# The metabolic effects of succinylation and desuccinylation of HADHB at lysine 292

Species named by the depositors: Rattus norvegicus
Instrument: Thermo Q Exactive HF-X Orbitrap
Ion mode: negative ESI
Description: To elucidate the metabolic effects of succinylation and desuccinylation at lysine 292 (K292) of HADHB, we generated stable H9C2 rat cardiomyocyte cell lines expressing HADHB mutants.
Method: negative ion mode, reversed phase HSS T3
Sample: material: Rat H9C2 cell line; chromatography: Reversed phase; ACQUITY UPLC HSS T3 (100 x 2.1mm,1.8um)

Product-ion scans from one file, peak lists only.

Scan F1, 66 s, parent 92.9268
92.927; 100 | 50.921; 1

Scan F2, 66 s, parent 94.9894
94.924; 100 | 94.980; 1 | 95.024; 1

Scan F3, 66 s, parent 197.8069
162.837; 100 | 197.806; 51 | 160.841; 38 | 78.958; 4 | 161.842; 2
163.839; 1

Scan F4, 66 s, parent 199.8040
162.837; 100 | 164.834; 88 | 199.804; 71 | 78.958; 21 | 124.999; 7
163.839; 4 | 161.841; 1 | 165.836; 1 | 152.995; 1

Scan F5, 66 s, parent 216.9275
96.968; 100 | 78.958; 46 | 198.916; 5 | 96.921; 4

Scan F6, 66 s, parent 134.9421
99.925; 100 | 96.968; 81 | 92.024; 58

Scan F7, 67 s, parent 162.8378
162.837; 100 | 128.035; 3 | 143.864; 1

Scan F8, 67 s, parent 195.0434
160.841; 100 | 96.968; 46 | 78.958; 12 | 113.020; 10 | 114.026; 7
89.020; 6 | 112.014; 4 | 88.047; 4 | 195.046; 3 | 88.014; 3
176.935; 3 | 158.846; 2 | 75.007; 2 | 89.054; 2 | 158.925; 1
90.026; 1 | 87.041; 1

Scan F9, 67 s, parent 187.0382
96.968; 100 | 78.958; 34 | 125.095; 22 | 128.035; 15 | 151.061; 7
50.014; 5 | 127.049; 5 | 125.071; 4 | 145.061; 4 | 58.028; 3
88.039; 3 | 129.038; 3 | 143.119; 2 | 116.071; 2 | 125.059; 2
97.064; 2 | 151.025; 2 | 59.013; 1 | 126.099; 1 | 57.034; 1
102.055; 1 | 169.062; 1

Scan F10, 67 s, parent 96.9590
78.958; 100 | 96.959; 6

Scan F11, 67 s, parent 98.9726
80.962; 100 | 78.958; 44 | 98.973; 30 | 79.962; 6

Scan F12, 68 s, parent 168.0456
78.958; 100 | 96.968; 35 | 132.867; 24 | 110.983; 7 | 94.924; 5
168.045; 4 | 92.927; 3 | 100.039; 2 | 80.964; 2 | 125.095; 1
138.979; 1

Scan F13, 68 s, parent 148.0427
148.040; 100 | 89.023; 98 | 103.058; 80 | 134.022; 76 | 121.028; 59
116.904; 48 | 129.037; 45 | 59.013; 42 | 102.055; 33 | 100.040; 30
87.007; 28

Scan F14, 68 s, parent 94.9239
94.924; 100 | 67.029; 1 | 79.957; 1 | 57.900; 1

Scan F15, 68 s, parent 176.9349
78.958; 100 | 158.925; 25 | 176.935; 20 | 141.868; 5

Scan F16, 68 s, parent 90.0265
90.027; 100 | 71.013; 30 | 87.007; 24

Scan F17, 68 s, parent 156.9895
96.968; 100 | 78.958; 34 | 138.913; 10 | 98.973; 2

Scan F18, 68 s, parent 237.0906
237.092; 100 | 79.956; 23 | 94.924; 9 | 180.066; 6 | 106.980; 3
78.958; 3 | 96.968; 2 | 80.964; 1 | 140.011; 1 | 163.039; 1
207.080; 1 | 193.064; 1 | 164.895; 1 | 116.927; 1 | 193.024; 1

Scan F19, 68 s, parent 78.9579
78.958; 100

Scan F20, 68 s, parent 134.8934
134.893; 100 | 107.036; 11 | 92.024; 6 | 96.968; 3 | 99.925; 2
108.039; 1

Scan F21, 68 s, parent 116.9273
116.927; 100 | 99.925; 15 | 100.924; 1

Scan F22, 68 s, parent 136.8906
136.891; 100 | 78.958; 4 | 99.925; 2 | 93.044; 1 | 93.034; 1
100.925; 1

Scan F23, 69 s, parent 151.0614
50.014; 100 | 108.019; 13 | 151.062; 9 | 92.927; 7 | 100.040; 5
118.898; 2 | 133.014; 2 | 89.020; 2 | 59.013; 1

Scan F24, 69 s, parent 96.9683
78.958; 100 | 96.968; 18 | 79.956; 1

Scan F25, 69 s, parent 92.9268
92.927; 100 | 59.013; 3 | 65.013; 1 | 80.899; 1 | 77.044; 1
65.038; 1

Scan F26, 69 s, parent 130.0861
130.085; 100 | 129.037; 1 | 130.040; 1 | 130.109; 1

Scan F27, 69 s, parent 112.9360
112.936; 100 | 79.956; 11 | 68.994; 3 | 69.030; 2 | 68.024; 1
70.037; 1

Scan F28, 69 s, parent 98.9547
98.955; 100 | 80.962; 24 | 78.958; 11 | 81.952; 2 | 79.962; 2

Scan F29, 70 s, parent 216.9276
96.968; 100 | 96.959; 55 | 78.958; 46 | 198.916; 5 | 187.108; 2
88.039; 2 | 128.034; 1 | 101.071; 1 | 180.066; 1 | 146.081; 1

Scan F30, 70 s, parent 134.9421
107.035; 100 | 92.024; 70 | 96.968; 14 | 99.925; 9 | 108.038; 6
78.958; 4 | 65.013; 3

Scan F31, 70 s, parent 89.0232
89.023; 100 | 71.013; 3 | 87.007; 2

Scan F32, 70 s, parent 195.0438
113.020; 100 | 114.026; 69 | 89.020; 64 | 96.968; 56 | 112.014; 45
88.047; 37 | 88.014; 33 | 195.043; 25 | 78.958; 15 | 89.054; 15
87.041; 13 | 90.026; 11 | 132.038; 8 | 60.052; 7 | 61.059; 5
133.043; 3 | 131.030; 3 | 176.935; 3 | 59.046; 3 | 111.007; 2
87.008; 2 | 115.030; 2 | 158.923; 2 | 176.026; 2 | 75.007; 1
177.034; 1 | 151.055; 1 | 133.010; 1 | 69.030; 1 | 160.841; 1

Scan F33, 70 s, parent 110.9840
78.958; 100 | 67.018; 7 | 79.956; 5 | 110.984; 5 | 82.029; 2
95.933; 2 | 66.034; 2 | 80.964; 2 | 83.013; 1

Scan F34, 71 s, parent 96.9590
78.958; 100 | 96.959; 37

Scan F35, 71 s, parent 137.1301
137.130; 100 | 78.958; 1 | 91.125; 1

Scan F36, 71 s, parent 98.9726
80.962; 100 | 78.958; 40 | 79.962; 6 | 81.952; 5 | 71.012; 1

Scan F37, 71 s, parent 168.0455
168.045; 100 | 78.958; 75 | 96.969; 16 | 88.022; 13

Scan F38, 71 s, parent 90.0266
90.027; 100 | 71.013; 30 | 87.007; 20

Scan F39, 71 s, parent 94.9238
94.924; 100 | 67.029; 3 | 79.956; 3 | 66.034; 1 | 68.013; 1

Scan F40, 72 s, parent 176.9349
78.958; 100 | 158.925; 27 | 176.935; 22 | 59.013; 2 | 114.026; 2
116.927; 2
